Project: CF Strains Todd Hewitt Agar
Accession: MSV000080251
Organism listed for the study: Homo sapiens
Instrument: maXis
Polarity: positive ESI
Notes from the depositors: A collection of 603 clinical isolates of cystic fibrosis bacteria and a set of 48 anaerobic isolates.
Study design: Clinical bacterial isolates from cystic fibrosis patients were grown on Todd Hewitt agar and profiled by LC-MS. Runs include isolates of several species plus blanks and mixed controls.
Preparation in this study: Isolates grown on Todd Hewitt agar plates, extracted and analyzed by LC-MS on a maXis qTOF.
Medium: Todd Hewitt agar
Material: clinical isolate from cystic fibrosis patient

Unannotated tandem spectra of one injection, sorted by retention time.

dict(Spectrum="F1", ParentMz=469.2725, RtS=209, peak_list=[(395.2686, 80), (331.1610, 109), (298.1766, 71), (296.1981, 228), (230.1159, 141), (215.1359, 82), (213.1234, 1000), (197.1304, 142), (169.1375, 95), (116.0706, 116)])

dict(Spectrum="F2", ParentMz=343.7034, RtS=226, peak_list=[(311.1797, 388), (229.1545, 614), (215.1267, 239), (214.1291, 1000), (197.1042, 249), (169.1099, 801), (155.0810, 443), (142.0966, 542), (120.0823, 336), (112.0853, 306)])

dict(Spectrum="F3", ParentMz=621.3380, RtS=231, peak_list=[(584.1655, 178), (454.1863, 258), (401.2079, 189), (343.1616, 242), (341.1805, 247), (294.1593, 253), (263.1389, 202), (257.1422, 202), (215.1393, 1000), (213.1247, 200)])

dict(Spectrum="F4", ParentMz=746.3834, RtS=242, peak_list=[(746.3784, 1000), (728.3384, 559), (651.1625, 453), (630.0312, 453), (600.2682, 541), (558.2907, 484), (464.2790, 428), (361.1969, 484), (244.1570, 565), (213.1257, 553)])

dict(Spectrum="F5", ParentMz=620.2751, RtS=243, peak_list=[(360.1940, 204), (263.1384, 358), (247.1140, 200), (246.1309, 196), (245.1291, 717), (235.1459, 185), (229.1529, 179), (218.1382, 370), (217.1351, 1000), (213.1213, 196)])

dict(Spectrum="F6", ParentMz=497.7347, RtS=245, peak_list=[(371.2137, 236), (358.1336, 164), (261.1242, 158), (260.9718, 164), (244.0947, 187), (233.1277, 213), (226.1208, 176), (183.1518, 236), (178.0891, 172), (116.0717, 1000)])

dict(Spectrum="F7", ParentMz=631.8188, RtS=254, peak_list=[(609.3475, 123), (412.1921, 156), (366.2329, 198), (365.2209, 311), (337.2267, 298), (231.1183, 129), (230.1132, 1000), (217.1354, 133), (213.1168, 133), (213.0892, 183)])

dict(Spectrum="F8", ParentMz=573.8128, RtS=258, peak_list=[(475.7514, 266), (475.2430, 417), (474.7424, 1000), (473.2766, 183), (426.2159, 226), (344.1809, 265), (227.1016, 214), (199.1450, 432), (199.1095, 115), (171.1490, 241)])

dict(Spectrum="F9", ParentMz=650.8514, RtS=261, peak_list=[(609.3427, 150), (594.3256, 158), (366.2230, 112), (365.2195, 221), (337.2253, 87), (300.1913, 316), (231.1154, 195), (230.1140, 1000), (201.1241, 177), (173.1295, 130)])

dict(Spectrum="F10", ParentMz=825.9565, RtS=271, peak_list=[(726.4146, 216), (725.4204, 1000), (709.4092, 201), (707.4089, 240), (626.3440, 255), (403.1447, 189), (395.2630, 211), (345.1884, 170), (344.1820, 850), (326.1684, 195)])

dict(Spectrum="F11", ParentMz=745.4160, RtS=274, peak_list=[(625.3694, 289), (607.3073, 229), (550.2873, 783), (527.3195, 310), (437.2064, 779), (410.2569, 196), (410.2223, 179), (338.1320, 254), (229.1545, 1000), (169.1358, 263)])

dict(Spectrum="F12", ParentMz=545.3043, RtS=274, peak_list=[(543.3250, 190), (473.2682, 206), (384.2278, 199), (383.2287, 1000), (379.7225, 171), (300.1941, 377), (245.1337, 211), (229.1561, 473), (201.1256, 419), (173.1291, 372)])

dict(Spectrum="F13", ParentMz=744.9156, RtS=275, peak_list=[(686.3923, 139), (607.3151, 192), (550.2811, 196), (526.8119, 133), (438.2077, 186), (437.2048, 432), (409.2086, 284), (338.1364, 228), (229.1545, 1000), (169.1327, 149)])

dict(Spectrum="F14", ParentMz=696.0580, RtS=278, peak_list=[(585.3275, 242), (583.3229, 371), (486.2584, 188), (472.2888, 215), (456.2653, 294), (342.1815, 330), (245.1131, 1000), (228.1338, 563), (200.1409, 305), (102.0590, 201)])

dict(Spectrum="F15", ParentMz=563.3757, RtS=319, peak_list=[(563.3765, 1000), (358.9001, 87), (288.9182, 79), (261.0616, 109), (251.1586, 77), (233.0210, 80), (219.1034, 84), (175.0367, 85), (131.0030, 79), (95.0834, 84)])

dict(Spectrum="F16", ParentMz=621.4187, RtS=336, peak_list=[(621.4171, 1000), (482.4566, 175), (436.9998, 184), (421.2245, 149), (351.2062, 175), (276.6933, 144), (251.0576, 149), (182.1200, 165), (131.0052, 144), (120.0804, 156)])

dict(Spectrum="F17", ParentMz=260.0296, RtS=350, peak_list=[(258.1858, 946), (186.0933, 133), (173.0828, 206), (172.0795, 635), (159.0683, 1000), (131.0024, 421), (112.9932, 262), (98.9899, 196), (83.9525, 154), (77.0447, 146)])

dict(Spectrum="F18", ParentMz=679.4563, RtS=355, peak_list=[(679.4583, 1000), (549.7885, 71), (532.3884, 89), (521.9182, 71), (513.0323, 74), (431.0563, 79), (408.0204, 70), (326.9583, 79), (255.0164, 79), (131.0028, 79)])

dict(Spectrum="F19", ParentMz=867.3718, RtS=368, peak_list=[(739.1035, 22), (457.1799, 29), (456.1702, 42), (455.1674, 129), (454.1714, 342), (453.6552, 22), (453.1680, 1000), (437.1927, 74), (346.8612, 22), (320.1508, 22)])

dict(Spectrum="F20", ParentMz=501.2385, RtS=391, peak_list=[(474.2404, 117), (417.2041, 113), (411.1961, 157), (409.1888, 635), (354.1727, 186), (353.1634, 564), (336.1558, 306), (335.1530, 1000), (317.1468, 232), (311.2223, 115)])

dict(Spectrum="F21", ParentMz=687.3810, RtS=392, peak_list=[(410.1978, 313), (409.1907, 1000), (356.1830, 52), (353.1675, 102), (336.2043, 55), (336.1561, 103), (335.1522, 123), (326.6647, 57), (323.1609, 74), (317.1439, 92)])

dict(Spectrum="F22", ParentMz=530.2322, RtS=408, peak_list=[(530.2345, 1000), (482.3256, 138), (480.3150, 120), (468.3571, 134), (344.8460, 118), (283.0284, 118), (250.1481, 120), (230.9529, 116), (149.0089, 134), (131.0006, 128)])

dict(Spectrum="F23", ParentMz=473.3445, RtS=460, peak_list=[(473.3430, 1000), (412.2481, 148), (378.9789, 124), (316.1544, 124), (296.3278, 153), (232.9481, 127), (199.1439, 140), (175.0381, 129), (155.1298, 135), (115.0414, 129)])

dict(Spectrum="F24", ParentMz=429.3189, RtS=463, peak_list=[(429.3148, 1000), (324.3258, 112), (309.2816, 123), (293.1771, 98), (242.9437, 100), (209.1003, 106), (194.1426, 100), (177.0899, 110), (132.1017, 110), (107.0857, 106)])

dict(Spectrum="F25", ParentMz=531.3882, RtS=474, peak_list=[(531.3849, 1000), (528.2051, 120), (309.2260, 120), (280.1397, 104), (190.1557, 104), (182.1576, 108), (176.1471, 122), (134.1041, 104), (123.1054, 135), (115.0798, 125)])

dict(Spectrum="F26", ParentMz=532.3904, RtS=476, peak_list=[(532.3884, 1000), (343.2288, 371), (247.0517, 360), (200.0034, 310), (176.0629, 355), (175.0278, 310), (157.0896, 431), (135.1167, 360), (124.1310, 335), (108.0902, 436)])

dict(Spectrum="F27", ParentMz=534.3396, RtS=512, peak_list=[(534.3401, 1000), (497.2782, 162), (478.2737, 160), (475.2797, 121), (465.3552, 252), (423.2158, 257), (422.2142, 321), (363.1653, 147), (343.1837, 129), (307.1081, 148)])

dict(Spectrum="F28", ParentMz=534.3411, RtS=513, peak_list=[(534.3413, 1000), (497.2797, 128), (465.3491, 133), (423.2255, 120), (422.2184, 265), (329.0791, 119), (307.1153, 213), (295.2207, 126), (241.8862, 141), (180.0312, 120)])

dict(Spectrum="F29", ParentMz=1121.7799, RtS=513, peak_list=[(681.4252, 96), (680.4226, 328), (679.4224, 491), (571.3505, 51), (467.3620, 127), (467.2016, 54), (466.3582, 301), (465.3560, 1000), (463.7533, 49), (345.1164, 52)])

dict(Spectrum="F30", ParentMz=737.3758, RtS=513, peak_list=[(737.3674, 220), (681.4276, 191), (680.4191, 847), (679.4207, 1000), (599.4763, 182), (344.1661, 160), (299.2821, 165), (231.0803, 196), (214.1678, 179), (212.1709, 158)])
